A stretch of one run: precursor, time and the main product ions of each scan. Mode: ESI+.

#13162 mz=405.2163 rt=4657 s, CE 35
[
387.255[999],
377.315[349],
291.194[143],
359.151[137],
275.233[129],
335.288[107],
257.145[107],
341.246[107],
317.196[104],
369.391[64],
189.036[54],
307.031[53],
309.223[44],
229.211[44],
277.167[44],
274.292[37],
130.997[34],
273.231[34],
289.211[30],
343.363[27],
187.087[24],
333.202[24],
247.223[24],
345.197[23],
361.323[22],
265.258[22],
323.129[22]
]

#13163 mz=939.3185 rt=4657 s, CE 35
[
921.618[999],
772.779[872],
431.465[819],
781.192[696],
882.195[571],
645.646[522],
907.539[518],
469.750[447],
439.355[444],
666.805[412],
820.192[381],
862.812[324],
793.687[317],
923.705[315],
919.729[310],
733.477[303],
731.431[293],
506.974[292],
903.376[281],
859.511[270],
591.269[260],
851.406[253],
425.210[251],
648.842[239],
481.544[226],
865.562[223],
543.734[222],
901.083[218],
896.559[214],
904.896[212],
911.404[204],
697.446[203],
839.533[202],
686.962[187],
863.660[187],
613.357[171]
]

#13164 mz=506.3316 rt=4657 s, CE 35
[
488.348[999],
471.247[839],
489.164[676],
484.408[564],
374.932[332],
476.868[306],
327.378[298],
497.128[269],
297.178[264],
443.303[247],
287.280[238],
478.323[235],
361.437[218],
456.326[210],
490.317[185],
458.467[182],
412.488[178],
474.575[175],
391.442[174],
255.011[170],
387.259[145],
492.263[136],
462.329[130],
242.136[130],
362.433[129],
273.071[121],
410.059[119],
472.066[107],
178.935[102],
291.234[102],
469.914[99],
392.083[96],
393.999[96],
465.011[96],
463.162[96],
408.185[94]
]

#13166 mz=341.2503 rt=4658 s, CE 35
[
323.228[999],
121.130[33],
135.060[32],
108.977[28],
305.347[27],
149.179[24],
217.131[23]
]

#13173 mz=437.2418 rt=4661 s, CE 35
[
405.246[999],
419.296[120]
]

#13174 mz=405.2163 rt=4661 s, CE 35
[
387.303[999],
377.414[345],
275.296[137],
359.224[126],
291.207[118],
257.178[117],
317.309[86],
341.305[83],
335.292[83],
369.262[55],
307.208[51],
309.351[48],
273.169[46],
189.099[42],
289.259[40],
343.380[36],
253.156[33],
293.246[31],
313.302[30],
187.069[28],
274.181[28],
277.250[27],
376.444[27],
361.420[26],
265.164[25],
229.155[25],
315.228[21],
247.217[20]
]

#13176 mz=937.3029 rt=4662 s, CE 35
[
918.639[999],
919.443[477],
659.425[438],
807.540[364],
731.207[350],
817.345[314],
875.208[294],
798.417[292],
806.433[267],
787.819[252],
890.489[248],
695.142[229],
900.417[223],
816.045[215],
575.792[215],
892.990[200],
281.975[176],
789.465[173],
746.226[169],
801.216[166],
395.975[159],
775.046[154],
891.630[151],
788.690[148],
608.468[145],
893.911[145],
276.324[144],
678.466[133],
679.279[132],
913.471[125],
548.987[119],
904.461[119],
704.485[117],
469.328[113],
729.752[112],
755.953[110]
]

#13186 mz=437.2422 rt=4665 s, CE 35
[
405.272[999],
419.285[209],
241.190[30],
401.318[22]
]

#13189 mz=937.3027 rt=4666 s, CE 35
[
919.519[999],
798.423[955],
806.564[885],
730.400[814],
896.391[714],
918.811[697],
678.068[684],
890.618[597],
629.905[581],
355.168[490],
807.333[477],
789.520[467],
816.297[461],
801.356[456],
799.446[453],
713.500[412],
703.348[410],
833.814[380],
753.274[378],
475.338[357],
639.178[345],
597.505[344],
644.899[328],
716.545[324],
767.674[314],
580.531[303],
905.692[301],
861.624[299],
750.466[287],
585.256[274],
589.705[274],
558.459[263],
606.222[256],
817.296[247],
881.574[232],
623.870[231]
]

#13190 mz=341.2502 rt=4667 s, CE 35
[
323.286[999],
135.070[34],
305.269[30],
120.990[26]
]

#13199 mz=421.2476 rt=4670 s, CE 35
[
403.220[999],
385.309[334],
241.217[130],
259.284[63],
375.418[59],
144.951[58],
193.202[31],
211.083[26],
277.312[23],
357.284[23],
215.102[21],
273.181[21],
197.005[20]
]

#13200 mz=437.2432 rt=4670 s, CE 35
[
405.265[999],
419.187[619],
401.405[68],
241.183[66],
163.151[47],
189.118[35],
275.157[27],
269.189[26],
391.378[26],
145.118[23]
]

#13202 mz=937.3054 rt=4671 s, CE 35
[
919.439[999],
806.381[574],
799.151[481],
817.390[356],
807.571[340],
820.048[311],
892.620[294],
838.081[259],
918.321[257],
798.365[250],
900.558[244],
908.644[240],
805.578[228],
601.094[189],
789.468[172],
625.850[166],
577.708[165],
791.861[165],
904.570[156],
781.303[146],
754.592[139],
484.197[133],
604.184[130],
730.753[129],
891.285[123],
788.520[123],
909.665[121],
845.072[120],
846.297[117],
613.491[117],
921.994[114],
660.299[112],
621.512[111],
351.031[104],
638.117[101],
861.482[101]
]

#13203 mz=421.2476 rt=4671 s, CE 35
[
403.296[999],
385.332[317],
404.322[231],
241.137[134],
386.323[88],
375.341[64],
145.036[64],
259.221[61],
193.134[36],
277.159[24],
211.196[20]
]

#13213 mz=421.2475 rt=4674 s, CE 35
[
403.249[999],
385.257[349],
241.188[129],
259.144[63],
145.062[55],
375.354[52],
193.189[37],
393.450[28],
277.330[25]
]

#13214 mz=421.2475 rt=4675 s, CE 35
[
403.263[999],
385.321[325],
404.307[262],
241.138[131],
386.334[96],
145.009[65],
375.350[64],
259.215[63],
193.122[41],
211.181[22],
277.219[21],
227.162[20]
]

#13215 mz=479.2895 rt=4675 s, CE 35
[
337.321[999],
461.472[49]
]

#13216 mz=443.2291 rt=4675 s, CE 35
[
425.401[999],
411.344[588],
211.019[379],
292.261[267],
383.397[245],
415.392[221],
424.484[212],
397.254[168],
367.328[142],
250.186[129],
168.118[118],
399.382[104],
262.967[103],
265.188[103],
410.706[86],
412.254[84],
208.990[80],
369.423[72],
393.343[70],
235.155[64],
297.298[63],
343.153[62],
407.257[61],
232.060[59],
419.287[57],
401.249[57],
370.344[51],
349.394[48],
178.157[48],
426.452[43],
233.176[43],
210.031[42],
264.158[42],
231.042[42],
299.365[41],
251.094[41]
]

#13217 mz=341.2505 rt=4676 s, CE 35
[
323.388[999],
135.054[39],
305.372[33],
149.088[28],
121.034[24],
109.086[20]
]

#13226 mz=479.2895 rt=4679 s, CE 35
[
337.317[999],
461.228[38]
]

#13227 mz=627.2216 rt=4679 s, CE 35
[
351.179[999],
489.133[342],
365.167[95],
609.536[82],
608.807[71],
299.159[61],
488.384[56],
471.347[52],
591.278[40],
485.181[38],
507.024[36],
445.419[34],
368.144[33],
506.030[33],
385.981[26],
503.266[24],
369.290[24]
]

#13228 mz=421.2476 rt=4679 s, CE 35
[
403.309[999],
385.339[331],
404.305[251],
241.167[141],
386.338[86],
259.230[71],
375.361[62],
145.094[59],
193.158[41],
211.099[24],
277.275[23],
393.333[20]
]

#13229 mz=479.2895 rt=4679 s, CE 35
[
337.370[999],
338.364[312],
461.313[55]
]

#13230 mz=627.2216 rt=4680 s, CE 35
[
351.133[999],
489.054[369],
609.187[135],
488.416[86],
365.203[85],
352.145[50],
299.199[45],
506.726[33],
591.376[30],
471.274[29],
417.388[29],
485.269[28],
490.041[26],
463.444[21]
]

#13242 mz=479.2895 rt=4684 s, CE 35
[
337.317[999],
461.280[36]
]

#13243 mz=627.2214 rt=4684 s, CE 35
[
351.228[999],
489.172[337],
609.188[106],
365.242[82],
471.283[58],
488.421[57],
299.174[53],
591.365[34],
485.201[31],
506.737[22]
]

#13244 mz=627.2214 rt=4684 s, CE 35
[
351.168[999],
489.070[399],
609.207[137],
365.198[89],
488.460[82],
299.190[49],
471.276[46],
485.170[41],
591.303[34],
507.155[29],
463.381[26],
503.276[25]
]

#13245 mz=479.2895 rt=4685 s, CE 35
[
337.360[999],
338.357[232],
461.274[45]
]

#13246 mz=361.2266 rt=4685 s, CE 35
[
343.260[999],
315.320[139],
325.257[106],
333.307[102],
277.284[80],
301.303[52],
283.200[41],
297.303[27],
319.256[24],
299.315[21]
]

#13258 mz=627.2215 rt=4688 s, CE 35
[
351.150[999],
488.984[373],
609.165[131],
365.271[88],
299.110[56],
471.326[54],
591.335[40],
485.248[35],
503.290[25],
507.143[24],
463.376[22]
]

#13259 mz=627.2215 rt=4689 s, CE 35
[
351.140[999],
489.033[459],
609.219[115],
365.151[85],
299.188[52],
471.170[43],
591.264[34],
506.966[30],
485.269[29],
297.123[23],
503.275[22]
]

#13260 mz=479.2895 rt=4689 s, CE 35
[
337.358[999],
338.345[184],
461.307[46]
]

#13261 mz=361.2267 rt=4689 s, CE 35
[
343.258[999],
315.250[117],
333.238[100],
325.216[96],
277.242[61],
301.354[36],
259.126[32],
297.248[28],
283.281[25],
189.032[24]
]

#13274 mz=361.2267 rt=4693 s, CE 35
[
343.287[999],
315.272[118],
333.293[105],
325.213[95],
277.315[67],
301.290[45],
297.219[39],
283.281[37],
259.145[31],
189.071[21]
]

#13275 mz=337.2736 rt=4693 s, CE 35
[
263.212[999],
161.025[601],
121.019[599],
175.079[582],
108.999[541],
245.300[536],
135.059[531],
147.026[482],
133.078[480],
163.143[453],
149.083[444],
107.065[433],
123.076[422],
119.042[325],
189.179[313],
137.111[308],
105.027[275],
165.034[176],
151.060[174],
177.199[157],
319.236[104],
179.099[103],
181.193[95],
111.037[87],
203.110[84],
130.988[80],
159.168[79],
193.180[75],
103.023[74],
167.093[71],
125.093[69],
153.172[69],
173.158[69],
221.151[65],
157.032[63],
187.076[61]
]

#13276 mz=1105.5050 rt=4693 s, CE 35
[
732.306[999],
442.240[824],
1061.122[665],
1074.054[487],
1105.492[481],
686.109[436],
975.104[418],
386.348[345],
582.675[345],
801.400[231]
]

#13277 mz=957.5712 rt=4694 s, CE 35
[
337.414[999],
479.341[886],
478.428[538],
939.849[54],
938.943[34],
555.478[32],
682.254[31],
611.599[30],
783.596[27],
826.577[25],
894.408[23],
631.473[23],
625.710[22],
760.794[21]
]

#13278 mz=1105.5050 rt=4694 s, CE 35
[
891.835[999],
755.827[312],
934.009[302],
1088.406[290],
811.182[283],
449.265[245],
1000.717[233],
931.677[224],
1069.867[154],
971.929[112],
850.958[76]
]

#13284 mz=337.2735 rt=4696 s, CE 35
[
263.268[999],
161.074[743],
175.106[707],
147.090[639],
245.290[613],
121.017[588],
163.141[556],
133.074[533],
109.043[515],
135.119[511],
123.096[503],
106.941[492],
149.135[439],
118.994[398],
105.144[314],
319.302[301],
189.228[295],
151.047[280],
137.014[275],
165.091[207],
203.188[188],
111.043[144],
177.189[127],
97.067[123],
131.051[109],
152.954[107],
179.095[101],
207.203[100],
181.141[97],
124.987[67],
301.268[66],
221.280[65],
145.086[61],
191.111[59],
283.330[53],
187.067[52]
]

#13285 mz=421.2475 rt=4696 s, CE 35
[
403.248[999],
385.270[352],
241.051[113],
259.241[57],
375.317[55],
144.991[49],
193.183[30],
277.293[28],
211.149[23]
]

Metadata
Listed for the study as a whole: Petroselinum crispum, blank sample
Acquired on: LTQ-FT (Thermo Fisher Scientific)
Run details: treatment: cultivation shelf grown, 15N labeled; organism: Petroselinum crispum; tissue: root
Study: LC-MS analysis of parsley
Repository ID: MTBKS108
